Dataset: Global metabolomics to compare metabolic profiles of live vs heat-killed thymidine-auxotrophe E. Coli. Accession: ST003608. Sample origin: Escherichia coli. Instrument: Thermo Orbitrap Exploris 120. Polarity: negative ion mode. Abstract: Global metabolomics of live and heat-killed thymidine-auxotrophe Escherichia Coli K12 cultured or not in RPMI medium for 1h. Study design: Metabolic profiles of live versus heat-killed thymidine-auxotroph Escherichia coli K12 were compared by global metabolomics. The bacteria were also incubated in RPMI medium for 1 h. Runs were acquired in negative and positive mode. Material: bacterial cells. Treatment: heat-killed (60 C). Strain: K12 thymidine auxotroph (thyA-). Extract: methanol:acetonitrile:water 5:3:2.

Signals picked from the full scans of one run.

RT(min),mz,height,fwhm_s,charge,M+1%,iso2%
1.86,345.050,6.8e5,9,1,19,16
1.86,339.003,6.7e5,5,1,26,-
1.86,165.041,4.2e5,2,-,-,-
1.86,331.142,3.9e5,2,2,39,-
1.86,313.018,3.7e5,1,1,26,-
1.86,89.024,3.0e5,10,-,-,-
1.86,278.153,2.1e5,2,-,-,-
1.86,663.292,1.8e5,2,1,50,-
1.86,300.135,1.5e5,2,-,-,-
1.86,313.129,1.2e5,3,-,-,-
1.86,208.105,1.1e5,11,-,-,-
1.86,273.134,8.6e4,5,-,-,-
1.86,401.916,8.3e4,4,-,-,-
1.86,324.045,7.5e4,3,-,-,-
1.86,298.119,7.4e4,5,-,-,-
1.86,306.991,6.6e4,6,-,-,-
1.86,300.992,5.3e4,3,-,-,-
1.87,291.070,6.6e5,1,1,14,-
1.87,412.967,4.2e5,2,-,-,-
1.87,368.977,3.2e5,1,-,-,-
1.87,194.906,2.4e5,14,-,-,-
1.87,134.865,2.0e5,14,-,-,-
1.87,238.102,1.9e5,9,-,-,-
1.87,363.942,1.9e5,2,-,-,-
1.87,201.113,1.9e5,2,-,-,-
1.87,213.056,1.4e5,1,-,-,-
1.87,361.151,1.4e5,3,-,-,-
1.87,399.919,1.3e5,2,-,-,-
1.87,655.238,1.2e5,1,-,-,-
1.87,301.129,1.2e5,5,-,-,-
1.87,365.940,1.0e5,6,-,-,-
1.87,315.145,9.5e4,7,-,-,-
1.87,345.155,8.8e4,9,-,-,-
1.87,163.076,7.9e4,4,-,-,-
1.87,611.329,5.5e4,2,-,-,-
1.87,287.114,4.8e4,2,-,-,-
1.87,201.150,5.2e5,2,-,-,-
1.87,223.118,4.6e5,11,-,-,-
1.87,297.065,2.5e5,6,-,-,-
1.87,223.125,1.3e5,10,-,-,-
1.87,487.255,1.2e5,2,-,-,-
1.87,327.164,1.2e5,4,-,-,-
1.87,359.171,1.1e5,4,-,-,-
1.87,212.835,8.7e4,8,-,-,-
1.87,193.087,8.5e4,3,-,-,-
1.87,109.016,8.3e4,4,-,-,-
1.87,515.213,7.4e4,1,-,-,-
1.87,285.066,5.8e4,2,-,-,-
1.87,135.945,4.8e4,3,-,-,-
1.87,171.832,1.7e5,6,-,-,-
1.87,225.150,8.7e4,8,-,-,-
1.87,164.839,8.3e4,3,-,-,-
1.87,389.325,8.0e4,2,-,-,-
1.88,182.989,2.5e5,4,-,-,-
1.88,263.129,1.1e5,2,-,-,-
1.88,347.171,9.8e4,6,-,-,-
1.88,336.021,9.3e4,5,-,-,-
1.88,223.028,9.0e4,3,-,-,-
1.88,221.128,8.8e4,5,-,-,-
1.88,371.207,7.8e4,7,-,-,-
1.88,241.039,6.7e4,4,-,-,-
1.88,341.109,6.2e4,2,-,-,-
1.88,337.018,2.5e5,8,-,-,-
1.88,385.169,2.1e5,2,-,-,-
1.88,256.846,1.9e5,5,-,-,-
1.88,587.307,1.3e5,2,-,-,-
1.88,265.142,1.3e5,1,-,-,-
1.88,153.076,1.2e5,2,-,-,-
1.88,273.171,1.1e5,5,-,-,-
1.88,284.103,1.1e5,11,-,-,-
1.88,298.123,8.8e4,8,-,-,-
1.88,172.958,6.2e4,5,-,-,-
1.88,180.957,5.3e4,4,-,-,-
1.89,209.155,2.0e5,2,-,-,-
1.89,118.927,1.9e5,4,-,-,-
1.89,155.071,1.6e5,10,-,-,-
1.89,320.190,1.2e5,2,-,-,-
1.89,360.065,1.1e5,6,-,-,-
1.89,361.187,8.6e4,2,-,-,-
1.89,214.833,8.6e4,6,-,-,-
1.89,362.040,6.3e4,4,-,-,-
1.89,200.137,5.7e4,1,-,-,-
1.89,361.062,1.2e5,8,-,-,-
1.89,163.096,1.1e5,6,-,-,-
1.89,295.137,9.6e4,2,-,-,-
1.89,254.093,7.9e4,5,-,-,-
1.89,341.179,7.9e4,4,-,-,-
1.89,289.129,6.7e4,2,-,-,-
1.90,349.073,2.3e5,9,-,-,-
1.90,257.133,1.4e5,10,-,-,-
1.90,146.966,1.2e5,12,-,-,-
1.90,255.822,1.0e5,4,-,-,-
1.90,476.979,8.6e4,1,-,-,-
1.90,121.944,8.4e4,3,-,-,-
1.90,343.177,6.0e4,2,-,-,-
1.90,297.120,6.8e5,9,-,-,-
1.90,129.092,5.5e5,5,-,-,-
1.90,335.021,5.5e5,8,-,-,-
1.90,313.115,4.5e5,9,-,-,-
1.90,223.798,1.4e5,11,-,-,-
1.90,163.080,1.2e5,9,-,-,-
1.90,351.217,1.1e5,4,-,-,-
1.90,351.071,1.0e5,5,-,-,-
1.90,375.277,9.8e4,3,-,-,-
1.90,213.113,6.7e4,4,-,-,-
1.90,449.130,6.6e4,3,-,-,-
1.91,138.020,2.9e5,3,-,-,-
1.91,325.204,1.6e5,6,-,-,-
1.91,119.947,1.6e5,9,-,-,-
1.91,392.977,1.2e5,2,-,-,-
1.91,256.192,1.0e5,2,-,-,-
1.91,176.884,6.9e4,6,-,-,-
1.91,65.014,6.8e4,4,-,-,-
1.91,534.985,3.6e5,1,-,-,-
1.91,601.323,2.5e5,2,1,38,-
1.91,174.887,2.3e5,7,-,-,-
1.91,506.990,2.1e5,2,-,-,-
1.91,283.137,2.0e5,2,-,-,-
1.91,289.070,1.6e5,7,-,-,-
1.91,329.197,1.5e5,2,-,-,-
1.91,271.155,1.1e5,11,-,-,-
1.91,442.993,1.0e5,2,-,-,-
1.91,162.100,8.3e4,4,-,-,-
1.91,373.187,7.7e4,8,-,-,-
1.91,377.273,7.2e4,3,-,-,-
1.91,134.011,6.1e4,8,-,-,-
1.92,327.130,4.9e4,2,-,-,-
1.92,389.292,2.3e5,4,-,-,-
1.92,169.087,2.1e5,7,-,-,-
1.92,282.208,2.0e5,1,-,-,-
1.92,177.092,1.7e5,2,-,-,-
1.92,255.160,1.5e5,5,-,-,-
1.92,201.906,1.4e5,8,-,-,-
1.92,162.104,1.1e5,9,-,-,-
1.92,309.170,1.0e5,4,-,-,-
1.92,196.134,9.5e4,1,-,-,-
1.92,73.029,7.5e4,2,-,-,-
1.92,93.824,5.8e4,3,-,-,-
1.92,366.222,5.1e5,4,-,-,-
1.92,329.233,4.3e5,2,1,23,-
1.92,295.086,4.0e5,10,-,-,-
1.92,273.075,3.7e5,8,-,-,-
1.92,238.098,2.1e5,9,-,-,-
1.92,197.808,1.7e5,5,-,-,-
1.92,331.176,1.3e5,2,-,-,-
1.92,97.328,9.2e4,4,-,-,-
1.92,166.835,7.6e4,7,-,-,-
1.92,641.091,6.1e4,3,-,-,-
1.93,194.987,2.6e5,2,-,-,-
1.93,455.242,2.5e5,2,-,-,-
1.93,150.002,1.4e5,2,-,-,-
1.93,305.033,1.1e5,9,-,-,-
1.93,301.166,7.3e4,2,-,-,-
1.93,355.195,6.7e4,2,-,-,-
1.93,443.224,6.2e4,2,-,-,-
1.93,791.334,6.9e5,2,1,37,-
1.93,309.153,2.7e5,2,-,-,-
1.93,162.842,2.1e5,6,-,-,-
1.93,383.044,1.7e5,2,-,-,-
1.93,212.131,1.2e5,7,-,-,-
1.93,257.819,9.2e4,6,-,-,-
1.93,269.103,8.1e4,1,-,-,-
1.93,96.970,6.8e4,3,-,-,-
1.93,212.127,6.3e4,4,-,-,-
1.93,162.931,5.7e4,4,-,-,-
1.93,145.051,5.3e4,5,-,-,-
1.94,443.066,2.0e5,1,-,-,-
1.94,543.445,1.9e5,2,-,-,-
1.94,419.021,1.8e5,2,-,-,-
1.94,365.140,1.8e5,2,-,-,-
1.94,323.107,1.8e5,1,-,-,-
1.94,705.426,1.0e5,2,-,-,-
1.94,199.805,9.8e4,5,-,-,-
1.94,225.796,9.0e4,5,-,-,-
1.94,141.092,8.8e4,5,-,-,-
1.94,492.127,8.1e4,5,-,-,-
1.94,266.147,8.0e4,1,-,-,-
1.94,421.018,7.6e4,3,-,-,-
1.94,135.945,6.8e4,2,-,-,-
1.94,103.957,5.0e4,4,-,-,-
1.94,199.134,7.3e5,3,1,12,-
1.94,257.176,4.9e5,2,-,-,-
1.94,355.112,4.8e5,2,-,-,-
1.94,397.078,2.6e5,2,-,-,-
1.94,357.109,1.9e5,2,-,-,-
1.94,437.071,1.6e5,2,-,-,-
1.94,195.811,1.6e5,7,-,-,-
1.94,177.095,1.3e5,11,-,-,-
1.94,275.072,1.1e5,9,-,-,-
1.94,197.118,1.0e5,5,-,-,-
1.94,106.041,1.0e5,2,-,-,-
1.94,419.247,9.0e4,8,-,-,-
1.94,269.249,7.7e4,7,-,-,-
1.94,185.082,7.5e4,2,-,-,-
1.94,118.933,6.5e4,9,-,-,-
1.94,343.177,5.7e4,2,-,-,-
1.95,366.222,7.4e5,1,-,-,-
1.95,581.183,2.3e5,2,1,28,-
1.95,539.216,2.0e5,2,-,-,-
1.95,94.981,1.4e5,9,-,-,-
